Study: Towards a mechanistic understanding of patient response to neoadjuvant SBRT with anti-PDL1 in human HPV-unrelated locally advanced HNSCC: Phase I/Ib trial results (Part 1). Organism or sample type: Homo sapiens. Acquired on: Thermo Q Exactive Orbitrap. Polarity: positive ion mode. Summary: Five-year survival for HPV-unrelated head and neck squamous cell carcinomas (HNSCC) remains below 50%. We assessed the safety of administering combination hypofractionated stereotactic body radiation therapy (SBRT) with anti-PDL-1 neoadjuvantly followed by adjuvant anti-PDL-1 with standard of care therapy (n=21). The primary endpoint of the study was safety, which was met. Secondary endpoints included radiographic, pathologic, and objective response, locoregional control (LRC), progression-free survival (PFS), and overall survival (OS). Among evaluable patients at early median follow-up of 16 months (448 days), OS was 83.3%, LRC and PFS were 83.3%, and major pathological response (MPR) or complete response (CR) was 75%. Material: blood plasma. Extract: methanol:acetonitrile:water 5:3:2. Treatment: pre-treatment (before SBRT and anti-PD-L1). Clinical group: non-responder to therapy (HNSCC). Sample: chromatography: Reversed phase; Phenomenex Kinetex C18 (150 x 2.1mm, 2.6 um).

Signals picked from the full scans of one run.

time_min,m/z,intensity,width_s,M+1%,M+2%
0.05,595.135,2.6e4,5,-,-
0.07,159.965,2.6e4,7,-,-
0.08,169.046,2.6e4,5,-,-
0.08,190.107,2.5e4,3,-,-
0.08,143.082,2.2e4,6,-,-
0.08,162.112,2.2e4,2,-,-
0.08,163.112,2.1e4,4,-,-
0.09,429.089,2.3e4,2,-,-
0.09,107.086,2.3e4,6,-,-
0.09,193.122,2.1e4,4,-,-
0.10,111.541,2.4e4,3,-,-
0.10,100.033,2.3e4,3,-,-
0.11,129.055,1.8e5,3,-,-
0.11,237.221,2.8e4,2,-,-
0.11,181.988,2.3e4,4,-,-
0.12,83.537,2.5e4,4,-,-
0.13,357.066,2.7e4,16,-,-
0.13,685.205,2.4e4,4,-,-
0.13,204.123,2.1e4,7,-,-
0.15,116.002,2.6e4,14,-,-
0.15,198.097,2.2e4,3,-,-
0.16,539.146,3.2e4,6,-,-
0.16,269.247,2.6e4,10,-,-
0.16,263.149,2.3e4,4,-,-
0.16,203.052,2.3e4,5,-,-
0.16,169.046,2.1e4,6,-,-
0.17,200.201,2.6e4,5,-,-
0.17,174.128,2.0e4,3,-,-
0.18,135.945,2.8e4,28,-,-
0.18,225.185,2.7e4,10,-,-
0.18,171.076,2.6e4,4,-,-
0.18,193.122,2.5e4,4,-,-
0.18,521.118,2.5e4,6,-,-
0.18,216.123,2.4e4,9,-,-
0.19,155.994,2.6e4,4,-,-
0.19,632.190,2.4e4,4,-,-
0.19,129.055,1.8e5,6,-,-
0.19,120.066,2.2e4,7,-,-
0.20,190.107,2.2e4,8,-,-
0.22,154.123,2.3e4,6,-,-
0.22,179.107,2.5e4,14,-,-
0.22,447.099,2.5e4,4,-,-
0.22,241.179,2.5e4,5,-,-
0.22,172.170,2.3e4,5,-,-
0.23,121.040,3.1e4,7,-,-
0.23,133.101,2.7e4,23,-,-
0.24,139.963,3.1e4,7,-,-
0.24,90.977,2.6e4,2,-,-
0.24,188.100,2.5e4,4,-,-
0.24,129.979,2.4e4,5,-,-
0.24,305.179,2.3e4,3,-,-
0.24,117.935,2.3e4,2,-,-
0.25,107.086,2.7e4,14,-,-
0.25,83.537,2.5e4,6,-,-
0.26,83.038,3.2e4,6,-,-
0.26,100.033,2.6e4,6,-,-
0.28,97.515,3.1e4,27,-,-
0.29,331.284,2.8e4,24,-,-
0.30,186.112,3.1e4,28,-,-
0.30,113.108,2.9e4,14,-,-
0.30,76.077,2.7e4,6,-,-
0.30,374.098,2.4e4,4,-,-
0.30,118.032,2.2e4,4,-,-
0.31,127.058,2.8e4,22,-,-
0.31,88.113,2.7e4,12,-,-
0.31,211.133,2.6e4,14,-,-
0.31,146.030,2.1e4,4,-,-
0.31,201.148,2.8e4,5,-,-
0.31,220.954,2.6e4,13,-,-
0.31,447.099,2.6e4,2,-,-
0.31,140.996,2.4e4,5,-,-
0.31,120.081,2.2e4,4,-,-
0.31,155.994,2.2e4,3,-,-
0.31,126.046,2.1e4,4,-,-
0.32,129.055,2.0e5,10,-,-
0.32,94.547,3.2e4,8,-,-
0.32,150.091,2.9e4,22,-,-
0.32,179.092,2.6e4,3,-,-
0.32,191.956,2.6e4,7,-,-
0.32,237.221,2.1e4,4,-,-
0.33,99.014,3.4e4,27,-,-
0.33,142.939,2.1e4,6,-,-
0.35,115.087,2.8e4,14,-,-
0.36,150.055,2.5e4,3,-,-
0.36,150.077,2.4e4,4,-,-
0.36,100.048,2.4e4,12,-,-
0.36,130.159,2.2e4,7,-,-
0.37,595.135,2.5e4,11,-,-
0.37,168.055,2.5e4,18,-,-
0.38,224.128,2.6e4,8,-,-
0.38,357.066,2.6e4,4,-,-
0.38,217.106,2.6e4,4,-,-
0.38,163.112,2.4e4,6,-,-
0.38,116.972,2.6e4,18,-,-
0.38,217.998,2.4e4,5,-,-
0.38,190.107,2.1e4,5,-,-
0.38,172.170,2.0e4,4,-,-
0.39,197.117,2.6e4,11,-,-
0.39,762.178,2.5e4,11,-,-
0.39,159.964,2.5e4,16,-,-
0.39,216.123,2.3e4,4,-,-
0.40,179.107,2.6e4,9,-,-
0.40,253.216,2.5e4,12,-,-
0.40,129.979,2.5e4,5,-,-
0.40,120.081,2.2e4,4,-,-
0.40,155.994,3.1e4,5,-,-
0.40,227.022,3.0e4,15,-,-
0.40,214.004,2.8e4,5,-,-
0.40,150.077,2.8e4,2,-,-
0.40,436.166,2.7e4,7,-,-
0.40,658.224,2.4e4,6,-,-
0.40,632.190,2.4e4,3,-,-
0.40,164.920,2.3e4,8,-,-
0.40,120.066,2.3e4,6,-,-
0.40,146.030,2.3e4,4,-,-
0.40,613.162,2.2e4,3,-,-
0.41,100.033,2.9e4,6,-,-
0.43,447.099,2.1e4,2,-,-
0.44,139.963,2.0e4,4,-,-
0.44,174.128,2.0e4,3,-,-
0.45,301.141,3.2e4,13,-,-
0.45,204.123,2.4e4,6,-,-
0.46,95.050,2.0e4,3,-,-
0.46,125.043,2.6e4,8,-,-
0.46,429.089,2.2e4,5,-,-
0.47,171.065,2.6e4,25,-,-
0.47,159.965,2.4e4,5,-,-
0.48,148.088,2.7e4,10,-,-
0.48,191.956,2.6e4,4,-,-
0.48,150.055,2.4e4,7,-,-
0.48,217.998,2.3e4,4,-,-
0.48,211.133,2.3e4,8,-,-
0.48,106.050,2.2e4,6,-,-
0.48,521.118,2.1e4,3,-,-
0.48,263.149,2.7e4,8,-,-
0.48,113.108,2.4e4,8,-,-
0.48,198.097,2.3e4,6,-,-
0.48,266.139,2.2e4,4,-,-
0.50,121.040,2.5e4,6,-,-
0.50,685.206,2.2e4,3,-,-
0.50,115.070,2.8e4,10,-,-
0.53,91.027,1.1e5,2,-,-
0.54,509.189,7.7e4,2,-,-
0.55,174.991,3.2e5,2,-,-
0.55,211.039,3.0e5,2,-,-
0.55,103.039,2.8e5,2,-,-
0.55,156.984,2.7e5,3,-,-
0.55,186.019,2.6e5,4,-,-
0.55,99.045,2.6e5,2,-,-
0.55,177.007,2.2e5,2,-,-
0.55,170.012,2.1e5,2,-,-
0.55,245.915,1.6e5,2,-,-
0.55,107.031,1.5e5,3,-,-
0.55,155.013,1.5e5,3,-,-
0.55,157.005,1.5e5,2,-,-
0.55,133.968,1.4e5,2,-,-
0.55,144.992,1.4e5,3,-,-
0.55,163.003,1.4e5,3,-,-
0.55,317.981,9.6e4,2,-,-
0.55,115.958,9.4e4,2,-,-
0.55,198.011,9.1e4,1,-,-
0.55,537.149,8.1e4,8,-,-
0.55,159.017,3.2e5,2,-,-
0.55,177.024,2.4e5,2,-,-
0.55,143.004,2.4e5,2,-,-
0.55,193.002,2.2e5,2,-,-
0.55,260.977,2.2e5,3,-,-
0.55,258.944,2.1e5,2,-,-
0.55,188.023,2.1e5,2,-,-
0.55,270.964,1.8e5,3,-,-
0.55,168.513,1.8e5,3,-,-
0.55,372.924,1.7e5,1,-,-
0.55,276.954,1.7e5,2,-,-
0.55,325.019,1.6e5,2,-,-
0.55,247.948,1.6e5,2,-,-
0.55,184.030,1.4e5,2,-,-
0.55,278.987,1.4e5,2,-,-
0.55,103.521,1.2e5,3,-,-
0.55,397.973,1.1e5,2,-,-
0.55,193.028,9.9e4,2,-,-
0.55,374.957,8.1e4,2,-,-
0.56,157.046,1.1e5,1,-,-
0.56,169.529,1.1e5,2,-,-
0.56,309.041,1.2e5,2,-,-
0.56,136.001,1.2e5,2,-,-
0.57,180.996,3.1e5,1,-,-
0.57,218.984,3.0e5,2,-,-
0.57,84.038,3.0e5,2,-,-
0.57,170.041,2.9e5,2,-,-
0.57,291.976,2.8e5,2,-,-
0.57,310.953,2.7e5,1,-,-
0.57,101.053,2.7e5,2,-,-
0.57,165.051,2.5e5,3,-,-
0.57,177.996,2.4e5,3,-,-
0.57,268.015,2.4e5,2,-,-
0.57,96.535,2.4e5,2,-,-
0.57,159.014,2.3e5,2,-,-
0.57,177.051,2.2e5,2,-,-
0.57,140.011,2.1e5,2,-,-
0.57,353.947,2.0e5,2,-,-
0.57,197.041,1.8e5,2,-,-
0.57,172.045,1.7e5,2,-,-
0.57,161.029,1.6e5,2,-,-
0.57,254.987,1.6e5,2,-,-
0.57,174.025,1.4e5,2,-,-
0.57,66.020,1.4e5,2,-,-
0.57,263.009,1.1e5,2,-,-
0.57,180.062,9.4e4,2,-,-
0.57,202.038,7.1e4,2,-,-
0.57,71.530,2.9e5,3,-,-
0.57,68.983,2.7e5,3,-,-
0.57,147.516,2.5e5,2,-,-
0.57,149.016,2.4e5,2,-,-
0.57,80.035,1.6e5,3,-,-
0.57,89.546,1.6e5,2,-,-
0.57,238.000,1.5e5,3,-,-
0.57,196.973,1.5e5,1,-,-
0.57,65.012,1.4e5,2,-,-
0.57,326.931,1.3e5,3,-,-
0.57,71.532,1.3e5,2,-,-
0.57,92.042,1.1e5,2,-,-
0.57,371.957,1.0e5,2,-,-
0.58,396.885,2.3e5,2,-,-
0.58,328.898,1.5e5,1,-,-
0.58,181.028,1.4e5,3,-,-
0.58,130.526,1.3e5,3,-,-
0.58,147.999,1.2e5,2,-,-
0.58,111.537,3.2e5,2,-,-
0.58,115.029,2.9e5,4,-,-
0.58,458.855,2.8e5,3,-,-
0.58,332.948,2.4e5,2,-,-
0.58,346.908,2.3e5,1,-,-
0.58,113.529,1.9e5,2,-,-
0.58,108.537,1.8e5,3,-,-
0.58,80.017,1.7e5,2,-,-
0.58,142.034,1.6e5,4,-,-
0.58,158.012,1.6e5,2,-,-
0.58,90.020,1.5e5,2,-,-
0.58,97.029,1.4e5,5,-,-
0.58,140.002,1.4e5,3,-,-
0.58,106.964,1.2e5,3,-,-
0.59,101.528,3.1e5,3,-,-
0.59,80.989,2.9e5,2,-,-
0.59,264.960,2.9e5,3,-,-
0.59,600.847,2.8e5,1,-,-
0.59,104.532,2.8e5,2,-,-
0.59,126.537,2.7e5,4,-,-
0.59,143.011,2.5e5,1,-,-
0.59,79.517,2.5e5,1,-,-
0.59,157.028,2.4e5,2,-,-
0.59,213.018,2.2e5,2,-,-
0.59,106.024,2.2e5,3,-,-
0.59,502.086,2.1e5,2,-,-
0.59,124.544,2.1e5,2,-,-
0.59,106.992,2.0e5,2,-,-
0.59,84.011,1.9e5,2,-,-
0.59,353.049,1.8e5,4,-,-
0.59,70.512,1.6e5,1,-,-
0.59,224.927,1.6e5,2,-,-
0.59,189.052,1.5e5,3,-,-
0.59,503.083,1.2e5,3,-,-
0.59,714.820,1.1e5,2,-,-
0.59,411.093,3.2e5,4,-,-
0.59,456.844,3.1e5,1,-,-
0.59,309.130,3.0e5,4,-,-
0.59,728.793,2.8e5,1,-,-
0.59,544.894,2.7e5,2,-,-
0.59,337.074,2.7e5,5,-,-
0.59,388.857,2.3e5,1,-,-
0.59,742.838,2.2e5,1,-,-
0.59,660.806,2.2e5,1,-,-
0.59,292.914,2.2e5,2,-,-
0.59,796.780,2.0e5,1,-,-
0.59,674.851,2.0e5,2,-,-
0.59,301.141,2.0e5,7,-,-
0.59,560.131,1.8e5,4,-,-
0.59,206.954,1.5e5,2,-,-
0.60,817.809,3.2e5,1,-,-
0.60,592.819,3.1e5,1,-,-
0.60,427.067,3.0e5,4,33,-
0.60,783.814,3.0e5,1,-,-
0.60,741.834,2.8e5,1,-,-
0.60,968.795,2.7e5,1,-,-
0.60,715.827,2.6e5,1,-,-
0.60,749.822,2.6e5,1,-,-
0.60,612.881,2.3e5,1,-,-
0.60,633.149,2.2e5,3,-,-
0.60,809.821,2.0e5,1,-,-
0.60,406.952,1.8e5,2,-,-
0.60,474.940,1.6e5,2,-,-
0.60,101.004,1.5e5,4,-,-
0.60,205.092,1.4e5,2,-,-
0.60,135.053,1.3e5,2,-,-
0.60,169.095,3.2e5,3,-,-
0.60,485.112,3.0e5,4,37,-
0.60,313.035,2.5e5,2,-,-
0.60,327.051,2.3e5,2,-,-
0.61,812.830,2.9e5,1,-,-
0.61,846.824,2.7e5,1,-,-
0.61,642.862,2.2e5,2,-,-
0.61,930.785,1.9e5,1,-,-
0.61,216.015,1.5e5,2,-,-
0.61,188.176,1.4e5,1,-,-
0.61,183.110,1.4e5,2,-,-
0.61,336.015,1.4e5,1,-,-
0.62,682.798,3.2e5,2,-,-
0.62,768.804,3.2e5,1,49,-
0.62,886.759,3.2e5,2,-,-
0.62,658.836,3.0e5,1,-,-
0.62,836.791,3.0e5,1,-,-
0.62,559.131,2.7e5,5,-,-
0.62,862.797,2.7e5,1,-,-
0.62,844.781,2.5e5,1,-,-
0.62,700.817,2.3e5,1,-,-
0.62,342.860,2.1e5,1,-,-
0.62,276.871,2.1e5,2,-,-
0.62,328.884,1.9e5,2,-,-
0.62,192.910,1.9e5,2,-,-
0.62,79.990,1.8e5,2,-,-
0.62,86.909,1.5e5,2,-,-
0.62,193.035,1.4e5,2,-,-
0.62,668.868,1.4e5,1,-,-
0.62,175.144,1.4e5,2,-,-
0.62,548.823,1.2e5,1,-,-
0.62,257.078,1.1e5,2,-,-
0.62,197.101,1.0e5,2,-,-
0.62,263.056,9.8e4,2,-,-
0.62,776.793,3.3e5,1,-,-
0.62,285.988,2.9e5,1,-,-
0.62,301.962,1.9e5,1,-,-
0.62,195.099,1.2e5,2,-,-
0.63,165.988,3.1e5,2,-,-
0.63,237.973,2.8e5,2,-,-
0.63,284.910,2.6e5,2,-,-
0.63,253.947,1.1e5,1,-,-
0.63,280.092,2.8e5,2,-,-
0.63,114.893,2.5e5,3,-,-
0.63,222.988,1.8e5,1,-,-
0.63,192.998,1.7e5,2,-,-
0.63,163.978,1.6e5,3,-,-
0.63,98.513,1.2e5,4,-,-
0.63,166.047,1.2e5,2,-,-
0.63,306.976,1.0e5,2,-,-
0.64,151.039,3.1e5,3,-,-
0.64,265.023,2.8e5,3,-,-
0.64,227.944,2.7e5,2,-,-
0.64,158.040,2.5e5,1,-,-
0.64,350.049,2.4e5,2,-,-
0.64,207.998,2.3e5,1,-,-
0.64,173.092,2.1e5,2,-,-
0.64,284.995,1.5e5,2,-,-
0.64,201.934,1.4e5,1,-,-
0.64,365.105,3.0e5,2,-,-
0.64,320.966,3.0e5,2,-,-
0.64,157.061,2.1e5,6,-,-
0.64,154.880,1.1e5,3,-,-
0.65,141.066,3.0e5,2,-,-
0.65,100.029,1.3e5,2,-,-
0.65,177.102,3.1e5,1,-,-
0.65,200.128,3.1e5,1,-,-
0.65,621.193,3.0e5,1,-,-
0.65,288.929,2.9e5,1,-,-
0.65,214.051,2.9e5,2,-,-
0.65,157.097,2.9e5,2,-,-
0.65,134.027,2.8e5,1,-,-
0.65,189.073,2.6e5,1,-,-
0.65,144.992,2.3e5,2,-,-
0.65,124.076,2.1e5,2,-,-
0.65,80.050,2.0e5,2,-,-
0.65,154.048,1.5e5,3,-,-
0.65,180.086,1.5e5,5,-,-
0.65,227.064,1.4e5,4,-,-
0.65,91.024,1.3e5,2,-,-
0.66,174.014,3.0e5,1,-,-
0.66,115.039,3.0e5,69,-,-
0.66,345.129,2.9e5,1,-,-
0.66,255.038,2.8e5,2,-,-
0.66,187.096,2.8e5,3,-,-
0.66,370.052,2.7e5,2,-,-
0.66,110.020,2.5e5,3,-,-
0.66,111.537,2.4e5,2,-,-
0.66,97.534,2.2e5,2,-,-
0.66,181.071,2.1e5,8,-,-
0.66,178.134,1.9e5,2,-,-
0.66,277.019,1.6e5,2,-,-
0.66,188.035,1.5e5,1,-,-
0.66,219.047,1.4e5,3,-,-
0.66,171.062,1.2e5,3,-,-
0.66,101.060,1.2e5,67,-,-
0.66,263.013,3.2e5,2,-,-
0.66,182.985,2.8e5,2,-,-
0.66,122.547,2.8e5,2,-,-
0.66,156.027,2.7e5,2,-,-
0.66,275.110,2.6e5,1,-,-
0.66,210.050,2.6e5,1,-,-
0.66,199.991,2.3e5,1,-,-
0.66,257.074,2.2e5,3,-,-
0.66,298.052,2.2e5,5,-,-
0.66,234.024,1.6e5,1,-,-
0.66,227.079,1.6e5,1,-,-
